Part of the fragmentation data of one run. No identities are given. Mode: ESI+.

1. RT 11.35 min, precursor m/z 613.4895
strong (>30%): 318.1878 596.1281
medium (5-30%): 595.3103 568.3595 604.9305 553.4976 358.1973 528.2849 355.2924 319.2913 357.0337 597.3170 580.1974 493.0756 532.4341 501.4783 558.6366 502.5606 356.0710 443.9344 536.8804 474.4815 469.2890 527.2910 598.6140 459.1958 567.1271 569.4784 497.3892 376.2322 583.0737 460.8638 537.8585 529.0318 514.2527 557.2722

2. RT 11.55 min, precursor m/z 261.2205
strong (>30%): 243.1858
medium (5-30%): 163.1199 149.0559 135.0608 177.1186 161.0884 173.1129 233.1915 147.0789 187.1248 121.0613
weak (<5%): 159.0874 153.0432

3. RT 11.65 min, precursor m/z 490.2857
strong (>30%): 391.2379 473.2625 472.4183 481.5502 194.9587
medium (5-30%): 378.2836 377.4489 376.3916 455.4096 471.6999 432.5065 429.4953 434.2951 458.5270 292.1949 427.3229 395.2210 454.1814 417.3891 223.0192 430.3744 413.4136 141.1250 462.2800 224.1464 307.1905
weak (<5%): 383.8098 248.9780 266.2248 409.1031 406.0193 416.1803 178.0805

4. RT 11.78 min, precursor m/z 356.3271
strong (>30%): 338.2402 339.2796 300.2850
medium (5-30%): 190.0517 256.1707 310.2688 297.1795 234.1552 268.1988 296.2024 311.2869 149.0387 181.0279 269.0926 320.1797 255.1782 127.0200 224.2277 313.1864 328.2021 298.2299 150.0552 340.3378 281.2429 206.1917 104.0727 279.2697 170.9783 282.3300 203.1689 313.9955 285.1553 103.0659 329.1923 175.1305 101.9210

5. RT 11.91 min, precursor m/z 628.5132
strong (>30%): 516.4834
medium (5-30%): 489.4570 517.4755 515.7926 140.0503 474.4300
weak (<5%): 490.4747

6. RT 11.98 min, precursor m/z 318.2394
strong (>30%): 300.2234 290.2562
medium (5-30%): 289.2043 301.2075 148.9764 150.0674 299.2993 215.2184
weak (<5%): 153.0660

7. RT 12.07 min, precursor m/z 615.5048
strong (>30%): 597.3535 598.4194 501.4827 555.5223 477.4667
medium (5-30%): 579.2870 529.2208 503.4050 572.0701 320.2562 476.4565 532.9318 600.6057 483.3129 469.3455 544.5127 557.5662 325.2204 599.5908 531.2799 461.5268 588.7405 584.0469 195.0676 517.4811 518.1879 561.5278 604.4029 574.2655 302.1832 498.0847 556.6317 509.0671 571.2755 521.5047 339.2087

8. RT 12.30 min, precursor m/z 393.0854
strong (>30%): 393.0867 337.0240 308.1974
medium (5-30%): 374.2438 309.2005 375.2476 307.1852 163.0157
weak (<5%): 239.0468

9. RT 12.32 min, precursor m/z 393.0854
strong (>30%): 337.0465 374.3090 375.2892 376.2880 308.2152
medium (5-30%): 309.2408 307.2078 290.2623

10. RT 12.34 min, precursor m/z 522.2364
strong (>30%): 449.2560 505.2466 504.3661
medium (5-30%): 337.3511 464.4290 513.6767 466.2164 487.3805 478.4772 408.2566 497.3454 164.9893 437.3387 448.2534 486.4326 465.1969 440.2385 494.6904 496.0925 344.1867 503.3835
weak (<5%): 462.2276 463.1798 181.1579 264.3073 506.8548 382.2661

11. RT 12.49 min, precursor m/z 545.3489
strong (>30%): 527.4467 485.3915 487.3413 528.4677 526.6588 489.3599 460.0270
medium (5-30%): 471.3576 509.5847 469.5085 497.1215 289.2724 481.4065 174.1650 461.5298 239.0018 500.5716 433.1682 513.2134 429.4432 472.4845 529.2709 473.3353 297.0816 401.1846 363.2600 445.7079 181.0987 279.1859 225.2092 488.2574 351.3987 510.5141 347.3890 431.3009 447.3387

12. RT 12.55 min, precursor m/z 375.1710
strong (>30%): 319.1096 375.1725
medium (5-30%): 263.0470

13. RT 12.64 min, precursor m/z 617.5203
strong (>30%): 320.3394 559.2788 599.3454 600.3669 557.3288 532.5106
medium (5-30%): 477.3037 545.4645 560.0064 573.9434 581.3752 601.3647 255.1698 505.3778 519.2537 606.0878 343.2063 487.5135 582.3978 563.6729 558.1679 442.3255 589.6243 546.4520 543.1639 177.0338 533.2292 429.1542 418.3431 377.6667 335.3760 283.1736 455.3430 590.4210 529.2922 253.0824

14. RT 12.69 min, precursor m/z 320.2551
strong (>30%): 264.0446 263.0332
medium (5-30%): 302.2423 285.2086
weak (<5%): 288.3247 303.2280

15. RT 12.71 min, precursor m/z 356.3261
strong (>30%): 318.3298 338.2765
medium (5-30%): 339.1869 234.1212 233.1421 310.2133 320.2705 283.2621 313.3602 256.1797 282.2096 298.0878 311.2257 300.2844 284.2692 227.0597 168.1748 281.3536 207.1008
weak (<5%): 288.1524 149.0030

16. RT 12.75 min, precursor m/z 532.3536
strong (>30%): 487.2642
medium (5-30%): 431.2405 515.4327

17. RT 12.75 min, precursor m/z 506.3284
strong (>30%): 377.1783 376.1757 433.2411
medium (5-30%): 432.2380 489.3036 320.1139 321.1156 375.1711

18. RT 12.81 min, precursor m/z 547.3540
strong (>30%): 547.3476 375.1709 164.9198 447.6971 527.9572 224.2319 152.0518 378.2601 315.7074 123.9297 302.2655 125.9891 292.2009

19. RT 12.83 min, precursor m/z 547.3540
strong (>30%): 487.3284
medium (5-30%): 529.4609 530.3856 362.2859 471.1803 488.5241 489.3008 503.7495 449.2133 491.2965 506.2357
weak (<5%): 353.2792 448.2625 490.5199 361.3725 462.3175

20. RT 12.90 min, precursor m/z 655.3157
strong (>30%): 543.1910 313.1201 369.1828 599.2534 181.0262
medium (5-30%): 487.1280 283.1095 227.0466 175.0155 257.0579
weak (<5%): 231.0784 331.1303

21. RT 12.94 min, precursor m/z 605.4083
strong (>30%): 547.3670
medium (5-30%): 546.3948 265.1972 509.2717 588.2566
weak (<5%): 267.3051

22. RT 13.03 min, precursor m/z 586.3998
strong (>30%): 569.3708 487.3918 568.3931 526.3647 528.3228
medium (5-30%): 194.9609 545.3719 542.4175 570.5588 219.1541 523.3669 307.3349 530.2948 527.2968 571.6462 563.3726 473.8184 445.2993 302.1951 531.1775 425.3854 547.4733 344.3467 474.4495 541.4611 544.2722 151.0886 529.3115 431.3325 265.1608 501.3857 381.3475 405.1205 578.0333 502.2409 318.3787

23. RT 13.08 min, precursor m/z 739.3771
strong (>30%): 545.4255 641.6426
medium (5-30%): 722.2199 721.3962 681.5069 252.9876 719.5474 442.4464 664.8961 595.5862 554.5342 254.0363 438.3519 440.4818 413.3428 638.5766 695.4158 703.4192 202.1442 602.4698 322.2105 488.2783 617.5051 679.5084 320.3809 704.5530 465.3682 630.3458 684.3511 619.5020 575.6654 559.3047 565.2761 692.7561 651.7542
weak (<5%): 582.4273

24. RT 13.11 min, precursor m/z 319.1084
strong (>30%): 263.0469 319.1094

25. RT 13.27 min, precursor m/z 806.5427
strong (>30%): 509.2787 320.2555
medium (5-30%): 719.4559 607.5560 607.2727 184.0724
weak (<5%): 407.8654

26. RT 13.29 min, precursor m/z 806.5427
strong (>30%): 320.2588 509.3737
medium (5-30%): 607.6801 788.4808

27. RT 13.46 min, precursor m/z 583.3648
strong (>30%): 525.4175 565.2968
medium (5-30%): 566.4376 321.3131 498.9868 497.8756 543.5408 253.1857 222.0537 433.7755 286.2940 409.4152 423.3570 540.9148 523.3945 353.2933 453.3337 395.4069 497.1133 251.1697 491.5235 502.2081 540.2075 520.0474 323.2579 526.4451 421.1949 460.4155 485.7757 481.3802 548.5801 486.8785
weak (<5%): 530.2706 375.3379 573.2767 468.4926

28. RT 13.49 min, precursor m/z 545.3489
strong (>30%): 487.1152 320.3496 527.6087 512.4500 432.3039 447.3315
medium (5-30%): 434.0327 456.4038 425.4612 415.1811 529.4499 281.1563 469.4639 495.3690 268.3059 490.5274 503.0874 267.0438 441.3268 451.3684 460.2686 405.4031 467.8645 471.1950 413.2395 407.1387 510.2887 143.1464 483.5522 526.3645 341.2880 187.1637 484.1964
weak (<5%): 255.2502

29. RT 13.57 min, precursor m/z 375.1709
strong (>30%): 319.1096 375.1726 263.0470

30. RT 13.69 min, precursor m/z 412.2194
strong (>30%): 412.2207 355.1504 356.1584
medium (5-30%): 313.1527
weak (<5%): 369.2154

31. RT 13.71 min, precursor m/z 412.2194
strong (>30%): 356.1538 355.1675
medium (5-30%): 369.2103 313.1297

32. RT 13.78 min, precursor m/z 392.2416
strong (>30%): 308.1869 392.2452 307.1845
medium (5-30%): 306.1809 374.2438

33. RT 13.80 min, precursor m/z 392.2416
strong (>30%): 307.1965 374.2487 308.1702
medium (5-30%): 306.2074 290.1709 309.1494 289.1806 363.2555

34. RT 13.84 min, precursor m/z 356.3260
strong (>30%): 338.2721 318.2809
medium (5-30%): 339.3448 313.2252 320.3489 268.0759 295.2072 300.1789 314.1404 324.2520 284.3494 233.2246 299.2395 310.3644 285.2968 282.2578 266.9684
weak (<5%): 234.2162 296.1957 256.1970 293.2625 212.1941

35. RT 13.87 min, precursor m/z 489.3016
strong (>30%): 377.1784 376.1755
medium (5-30%): 321.1156 320.1125 433.2411 375.1723 319.1096
weak (<5%): 377.2505

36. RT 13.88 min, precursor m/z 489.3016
strong (>30%): 433.2325 432.2744
medium (5-30%): 377.1797 376.1625

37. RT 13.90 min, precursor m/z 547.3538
strong (>30%): 487.2909
medium (5-30%): 538.5169 529.2681 530.3720 488.3061
weak (<5%): 476.0190

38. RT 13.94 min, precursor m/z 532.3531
strong (>30%): 432.2379 376.1757 375.1725 488.3011
medium (5-30%): 431.2337 195.0033 339.2912
weak (<5%): 487.2992

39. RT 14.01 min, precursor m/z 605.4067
strong (>30%): 547.4258
medium (5-30%): 546.4772 265.2502 509.4626
weak (<5%): 548.1435

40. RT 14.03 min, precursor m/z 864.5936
strong (>30%): 679.6003 763.6617 846.7490 848.2562 805.8206 777.6780
medium (5-30%): 806.6741 738.5633 657.7149 510.3678 309.7391 779.4869 195.0330 565.6255 766.7271 653.8829 684.2427 842.8272 821.8731 752.7079 808.9530 481.4700 829.6357 605.7771 531.3057 828.3240 597.3421 591.6887 692.0693 566.3823 735.0468 537.7836 772.3760 601.7188 585.3637 530.4380

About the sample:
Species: Homo sapiens
Mass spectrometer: LTQ Orbitrap Velos
Run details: treatment: mock infection; method: lipidomics, positive mode; time: 7 hours; material: Calu-3 2B4 cells
Data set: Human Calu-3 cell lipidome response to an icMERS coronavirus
